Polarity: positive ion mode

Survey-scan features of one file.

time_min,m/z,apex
5.66,766.287,2.2e1
5.66,867.274,1.2e1
5.67,799.214,1.2e1
5.67,186.958,2.8e1
5.67,177.055,1.5e1
5.68,209.085,1.6e1
5.68,182.997,1.4e1
5.69,401.170,1.0e1
5.70,742.148,1.7e1
5.72,768.314,1.4e1
5.72,891.071,1.2e1
5.72,891.336,1.1e1
5.72,201.012,2.0e1
5.74,493.149,2.6e1
5.76,214.155,2.9e1
5.77,413.051,5.5e1
5.77,112.017,2.2e1
5.78,330.082,3.6e1
5.78,115.969,2.1e1
5.78,330.076,4.3e1
5.78,186.959,2.8e1
5.78,332.084,1.6e1
5.79,581.150,2.2e1
5.79,158.006,1.6e1
5.80,155.004,3.0e1
5.83,982.818,5.0e1
5.83,407.172,2.7e1
5.83,219.105,3.6e1
5.87,182.979,2.5e1
5.87,149.951,1.2e1
5.88,112.020,2.4e1
5.89,139.042,4.5e1
5.89,111.983,1.7e1
5.90,121.030,2.5e1
5.91,112.016,2.6e1
5.91,831.221,2.5e1
5.92,358.150,4.9e1
5.92,130.970,4.6e1
5.92,1025.279,1.9e1
5.92,201.008,1.4e1
